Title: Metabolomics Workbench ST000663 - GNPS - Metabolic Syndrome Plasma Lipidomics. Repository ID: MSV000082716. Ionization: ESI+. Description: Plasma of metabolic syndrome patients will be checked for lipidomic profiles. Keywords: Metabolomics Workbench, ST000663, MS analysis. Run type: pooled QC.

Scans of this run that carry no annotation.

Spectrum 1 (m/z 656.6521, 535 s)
282.2812:89
369.3037:102
383.3165:519
411.3516:538
439.3755:334
439.3854:500
551.5014:374
591.3643:967
638.6493:402
639.4341:1073
656.6536:10000

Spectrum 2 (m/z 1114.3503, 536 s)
221.0807:1545
281.0497:642
341.0041:177
341.0202:118
355.0662:1203
355.0807:662
355.0898:120
369.1288:245
371.1072:2091
429.0867:1625
445.1126:673
503.1014:645
1037.2576:1234
1114.3546:10000

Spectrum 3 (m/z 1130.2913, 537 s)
266.9988:155
281.0508:467
297.0822:159
299.0615:145
341.0175:594
355.0697:2045
359.0277:136
371.1012:3062
415.0358:97
429.0887:1479
445.1202:2355
503.1060:434
519.1381:471
1130.2927:10000

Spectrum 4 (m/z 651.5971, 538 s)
252.2671:320
264.2678:3694
265.2715:2284
282.2788:550
283.2816:354
615.6271:1129
632.6334:1544
633.6361:10000

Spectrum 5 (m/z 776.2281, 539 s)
223.0616:2895
281.0511:2089
297.0894:2545
299.0627:1436
341.0151:809
355.0713:6435
371.1018:10000
429.0859:5449
445.1188:3212
503.0974:2277
503.1314:2380
741.1946:3958
741.2294:754
757.5505:1143

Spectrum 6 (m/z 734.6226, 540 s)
184.0708:856
435.3419:831
437.3619:2296
463.3544:500
463.3801:643
489.4009:771
517.4148:679
517.4414:566
519.4339:1362
545.4414:388
573.4969:636
601.5162:651
699.6177:703
734.6225:10000

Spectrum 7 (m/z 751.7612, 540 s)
88.1148:1223
89.1165:277
102.1295:4011
432.3573:244
632.6271:295
633.6410:443
634.6486:295
650.6499:972
709.3691:1640
710.3586:1596
710.3849:6126
751.7597:10000

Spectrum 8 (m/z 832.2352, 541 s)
221.0841:599
266.9997:186
281.0510:1088
295.1038:121
299.0604:257
341.0181:426
355.0699:3550
400.9821:128
415.0359:462
429.0884:630
503.1063:587
577.1249:322
815.2151:188
832.2397:10000

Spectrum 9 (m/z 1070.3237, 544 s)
267.0011:104
281.0473:254
341.0208:313
355.0679:1285
371.0984:1731
415.0205:84
429.0857:690
445.1195:1321
503.1112:380
519.1371:346
741.1940:64
968.8449:128
1066.8344:77
1070.3259:10000

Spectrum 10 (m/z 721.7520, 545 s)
59.0642:675
88.1138:4934
369.3515:3039
370.3525:2959
424.3970:786
580.5054:552
580.5325:1471
619.5167:1519
634.6486:2114
653.6700:1366
676.6401:595
686.6044:2399
686.6376:600
721.7546:10000

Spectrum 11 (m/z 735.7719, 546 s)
184.0728:1442
436.3535:1808
438.3630:3422
462.3680:2649
463.3865:1312
464.3775:1451
490.4009:1491
519.4374:2338
548.4662:1351
575.5024:2977
576.5061:10000
700.5955:1528
718.6144:2664
735.7786:2758

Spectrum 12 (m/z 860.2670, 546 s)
184.0733:1957
184.0883:747
185.0758:624
661.1710:708
758.5621:1011
860.2792:10000

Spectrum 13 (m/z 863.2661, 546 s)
551.4904:1812
563.4655:1832
571.4669:3228
575.5109:463
577.5142:695
590.5096:938
601.5093:1420
827.7036:4321
863.2765:10000

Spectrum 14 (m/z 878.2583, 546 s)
59.0642:781
184.0736:443
184.0911:295
878.2587:10000

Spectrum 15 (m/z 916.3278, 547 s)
100.1164:569
102.1275:3191
184.0716:617
571.4855:815
598.5000:556
599.4948:1392
599.5086:1392
600.5018:2507
853.7342:664
880.7153:651
880.7546:10000
898.6268:682
916.3168:5874
916.3401:4817

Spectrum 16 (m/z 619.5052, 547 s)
225.0906:168
241.0957:327
283.1283:283
297.1472:1746
311.1526:247
353.2083:1108
353.2349:316
395.2567:195
479.3623:184
507.3579:126
507.3867:601
563.4424:1932
601.5076:138
619.5068:10000

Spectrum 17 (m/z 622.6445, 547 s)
268.2948:1464
282.2883:249
282.3070:166
282.3254:540
286.3015:84
286.3146:251
354.3701:837
527.2037:227
604.5228:243
604.6310:2761
604.6595:182
622.6442:10000

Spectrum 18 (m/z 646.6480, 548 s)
264.2657:2490
264.2918:574
278.2857:2747
282.2804:593
292.2979:268
296.2859:135
296.3006:472
369.3393:678
370.3490:415
616.6313:341
628.6267:1250
646.6427:10000

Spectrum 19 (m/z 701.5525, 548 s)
184.0702:868
333.2010:1519
641.4750:324
641.4929:389
686.6127:1677
701.5463:10000

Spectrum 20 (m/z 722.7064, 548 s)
147.1143:382
161.1299:568
243.2120:665
287.2711:506
303.2356:349
367.3347:322
369.3511:10000
671.5775:1208
705.4972:557

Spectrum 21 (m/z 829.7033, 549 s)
184.0653:240
184.0726:1543
285.1052:449
646.5034:451
829.7093:10000

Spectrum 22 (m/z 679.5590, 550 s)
184.0753:221
353.2041:918
353.2276:382
370.3580:235
507.3620:367
619.5045:4104
619.5305:1216
620.5127:406
637.5075:1979
643.6799:413
660.6728:916
661.6578:3193
661.6871:523
679.5653:10000

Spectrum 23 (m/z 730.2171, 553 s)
223.0628:3853
265.0155:861
266.9997:2004
281.0516:4822
297.0838:3826
341.0186:3435
355.0688:10000
369.3519:3291
371.1009:8511
429.0909:4468
445.1181:3657
503.1128:1423
695.5632:1729
730.2121:6226

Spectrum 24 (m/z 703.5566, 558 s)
184.0723:1874
223.0650:993
341.0236:850
342.0164:1135
355.0694:1638
356.0676:2123
371.1006:2534
372.1085:1578
429.0953:1060
445.1179:2266
446.1185:3782
520.1404:2100
615.4717:5200
703.5577:10000

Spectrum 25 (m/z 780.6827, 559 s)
102.1279:1013
184.0695:1687
523.4772:965
551.5046:1486
575.4956:1265
577.4528:2154
577.5271:2535
597.4996:2063
633.5107:1062
721.4769:2226
745.6062:864
745.6252:3457
763.6315:2186
780.6732:10000

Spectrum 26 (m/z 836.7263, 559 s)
184.0757:2301
491.4092:2326
523.4846:1951
537.4408:4649
549.4894:4414
551.5115:1386
563.4641:6740
565.4861:2652
573.4846:942
591.5012:957
776.6680:2560
819.6545:1127
819.7111:2253
836.7385:10000

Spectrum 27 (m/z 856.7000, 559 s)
184.0704:2197
545.4631:4249
549.4827:3126
571.4838:2609
625.5016:5610
761.4869:4637
761.5029:1626
773.5417:10000
791.5400:3217
791.5703:3192
821.5891:3477
821.6554:1390
839.6505:1581
839.6817:3339

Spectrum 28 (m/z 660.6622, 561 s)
264.2681:10000
282.2859:487
292.2894:1487
292.3075:1487
369.3578:557
370.3431:1674
387.3487:571
660.6543:8945

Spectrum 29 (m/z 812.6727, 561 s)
184.0739:778
491.4084:747
493.4142:252
493.4322:308
515.4036:1301
517.4230:230
519.4295:230
541.4309:235
597.4803:185
599.4934:357
601.5067:836
601.5293:495
795.6437:961
812.6645:10000

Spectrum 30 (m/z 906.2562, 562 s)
221.0839:721
266.9974:174
281.0507:844
295.1017:330
299.0610:209
341.0182:1035
355.0694:2932
359.0269:242
400.9832:165
415.0347:312
429.0879:3828
503.1070:431
889.2307:317
906.2554:10000

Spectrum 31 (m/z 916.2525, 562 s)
281.0523:2384
341.0199:6304
355.0696:10000
359.0322:1852
371.1008:6113
415.0305:2173
429.0860:7916
503.1166:1594
519.1401:1620
578.5198:2991
600.5109:3483
618.4792:1768
618.5109:2210
880.7386:1582

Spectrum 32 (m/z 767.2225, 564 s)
207.0300:617
223.0632:2993
267.0003:975
268.9861:594
281.0505:4380
285.0016:724
297.0797:2390
299.0670:649
341.0171:2450
355.0684:10000
371.1006:8027
429.0847:4956
445.1235:2715
767.2266:5493

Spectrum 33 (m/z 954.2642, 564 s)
223.0652:500
281.0521:1456
282.0493:515
297.0813:577
341.0142:743
355.0672:3281
356.0714:1171
371.1010:3401
372.1009:1160
429.0870:1550
430.0876:659
445.1172:1531
936.6807:518
954.2672:10000

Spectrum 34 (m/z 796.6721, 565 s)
88.1156:519
184.0755:1752
620.5089:10000
620.5367:3787
707.6068:5562
707.6612:981
745.4961:1007
796.6612:4761

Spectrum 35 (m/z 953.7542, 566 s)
223.0648:1203
281.0511:1194
297.0831:665
341.0189:1373
355.0695:3704
356.0744:1072
359.0318:523
371.1011:4634
372.1033:726
429.0910:1516
430.0921:665
445.1178:2469
446.1200:595
953.7626:10000

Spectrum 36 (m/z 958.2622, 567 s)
69.0476:440
225.0624:262
283.0542:261
355.0648:274
356.0732:646
357.0696:317
371.1040:573
373.0929:562
429.0951:281
431.0759:335
448.1172:342
449.1260:246
906.7480:525
958.2687:10000

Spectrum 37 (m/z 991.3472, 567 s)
102.1285:3046
223.0617:2707
266.9976:1708
297.0828:2312
355.0685:5516
356.0707:3748
371.0975:10000
372.1029:2890
373.0958:2625
429.0827:1588
429.1025:2309
445.1273:2793
446.1097:3385
991.3345:7077

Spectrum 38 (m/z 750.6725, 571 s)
88.1134:2001
451.3800:207
453.3920:223
477.3902:572
479.4074:356
493.4246:129
505.4165:235
521.4383:291
549.4873:1697
563.5111:222
577.5103:143
609.5206:136
715.5920:136
750.6688:10000

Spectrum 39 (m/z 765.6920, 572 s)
102.1271:764
465.3936:680
466.3976:882
493.4232:1185
494.4240:2068
520.4478:729
547.4787:709
548.4717:1278
575.4912:456
576.5062:679
579.5309:428
580.5369:2065
748.6165:774
765.6813:10000

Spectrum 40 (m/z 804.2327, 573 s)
149.0511:1561
207.0370:1748
223.0667:1528
281.0497:3767
297.0824:2930
299.0640:2732
355.0688:9243
371.0926:3291
371.1125:3767
429.0891:5581
445.1165:3875
602.5190:1884
785.7682:1075
804.2398:10000

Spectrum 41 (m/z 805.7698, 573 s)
223.0632:3179
281.0507:3528
282.0532:1923
297.0825:2559
341.0215:2198
355.0720:10000
356.0730:3572
357.0687:3982
371.1009:8184
372.1025:3230
373.0999:2554
429.0867:2477
430.0902:2101
445.1166:2184

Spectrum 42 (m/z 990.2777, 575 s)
223.0626:665
267.0001:581
281.0528:1238
297.0837:872
341.0187:1062
355.0701:4436
359.0333:246
371.1009:5767
429.0871:2632
445.1169:3452
503.1075:518
519.1451:366
954.7664:884
990.2669:10000

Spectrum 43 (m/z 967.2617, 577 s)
281.0456:417
281.0608:670
429.0845:810
429.0995:442
430.0911:645
504.1077:1058
621.5222:532
647.4923:791
667.5261:551
895.7590:532
913.7675:2364
931.7761:2957
949.7778:411
967.2630:10000

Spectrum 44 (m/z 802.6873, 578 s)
503.4034:784
505.4187:597
507.4447:949
529.4174:515
545.4453:457
557.4366:528
573.4782:670
578.5220:571
579.5266:1605
601.5157:3291
784.5856:431
784.7617:1320
785.6714:1097
802.6837:10000

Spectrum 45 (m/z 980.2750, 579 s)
221.0839:1177
281.0510:2052
295.1028:604
299.0613:683
341.0172:1124
355.0695:2686
359.0275:300
369.1211:403
415.0360:815
429.0875:3757
503.1060:3506
963.2485:844
977.1205:273
980.2729:10000

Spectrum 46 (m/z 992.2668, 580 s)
223.0638:896
281.0484:789
341.0096:999
355.0675:3142
356.0690:2109
371.1006:2825
372.1008:1201
373.0982:1615
374.0993:677
429.0862:1492
430.0891:1065
445.1139:1716
446.1212:859
992.2718:10000

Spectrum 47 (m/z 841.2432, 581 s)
223.0634:1226
266.9984:965
281.0502:2491
297.0812:1204
299.0630:766
341.0167:2239
355.0690:7407
371.0997:7656
429.0868:3540
445.1175:3115
503.1044:806
521.4561:1122
573.4891:963
841.2423:10000

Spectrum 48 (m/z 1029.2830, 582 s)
281.0516:601
341.0167:669
355.0696:2430
356.0695:948
357.0665:817
371.0995:2954
372.0980:1288
373.1031:911
429.0882:908
430.0873:618
445.1212:1148
446.1200:533
447.1169:595
1029.2816:10000

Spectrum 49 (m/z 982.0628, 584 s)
221.0835:701
281.0503:1417
341.0157:654
355.0678:1227
356.0694:654
429.0887:1851
430.0899:1134
431.0843:1152
503.1054:1066
504.1084:992
505.1045:1132
656.4927:798
964.7272:10000
965.2490:556

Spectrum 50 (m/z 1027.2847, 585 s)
223.0640:555
266.9980:231
281.0502:858
297.0840:638
341.0157:638
355.0688:3523
371.1027:4216
429.0888:1608
445.1163:2124
445.3688:251
503.1095:402
519.1346:464
815.2022:308
1027.2815:10000

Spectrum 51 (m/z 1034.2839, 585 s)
69.0492:572
281.0542:409
281.0747:350
341.0075:289
355.0670:263
371.1071:806
372.1028:605
373.0862:303
429.0915:577
973.6691:1033
973.7058:326
974.6661:816
1000.8176:661
1034.2867:10000

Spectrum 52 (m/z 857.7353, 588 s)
59.0662:1004
576.5033:784
598.4775:2396
601.5214:1601
602.5146:4811
762.5092:5410
762.5416:2705
772.6572:2723
774.5387:10000
821.6353:936
821.6749:3744
840.7125:3313

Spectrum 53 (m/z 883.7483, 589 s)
59.0624:930
283.0466:354
299.0835:363
355.0724:872
356.0736:397
357.0547:358
357.0773:516
359.0685:558
371.1010:324
372.1023:400
433.0982:262
447.1111:267
599.5137:618
883.7434:10000

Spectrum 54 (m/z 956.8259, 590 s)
88.1141:3407
657.5415:1090
798.6224:300
871.6584:1568
873.6779:942
874.6892:10000
874.7118:7225
896.6561:636
898.6932:3503
898.7281:2123
939.7550:4340

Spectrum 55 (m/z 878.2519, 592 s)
221.0813:423
223.0669:1434
266.9974:1055
281.0503:2698
297.0819:1399
299.0595:707
341.0178:2695
355.0681:10000
371.1007:7202
429.0883:4424
445.1185:3469
503.1086:1267
519.1412:710
878.2505:8115

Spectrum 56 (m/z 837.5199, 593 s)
493.4096:870
493.4333:761
495.4371:3550
519.4377:5322
521.4476:1981
547.4658:3894
547.5115:687
549.4848:688
550.5076:689
575.4968:1041
575.5129:2467
577.5098:2118
578.5217:1414
837.5142:10000

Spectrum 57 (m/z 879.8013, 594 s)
223.0660:2451
281.0510:3657
297.0840:2728
341.0190:2535
355.0685:8728
356.0702:5306
357.0635:3008
371.1003:10000
372.1007:5634
373.1003:2513
429.0834:4796
445.1146:3925
797.6472:2520
797.6701:2686

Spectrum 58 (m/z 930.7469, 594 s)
575.4858:486
585.4870:735
595.4815:989
597.4865:6758
599.4985:5049
601.4976:870
609.4979:500
611.4940:1100
819.5084:580
848.6944:1180
877.7202:1125
877.7588:450
912.7941:459
930.7456:10000

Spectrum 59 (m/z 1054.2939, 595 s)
221.0842:1231
281.0504:1699
295.1028:765
299.0613:626
341.0175:818
355.0685:3467
369.1212:547
415.0360:754
429.0872:2830
503.1056:2798
577.1232:1070
1037.2649:1360
1050.8993:401
1054.2880:10000

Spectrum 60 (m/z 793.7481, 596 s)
493.4225:2362
494.4260:3897
495.4391:5943
496.4419:9140
519.4383:4619
520.4418:10000
521.4541:1990
522.4576:3878
547.4692:2860
548.4721:6467
550.4874:2447
575.5006:2976
576.5048:9018
578.5179:3584
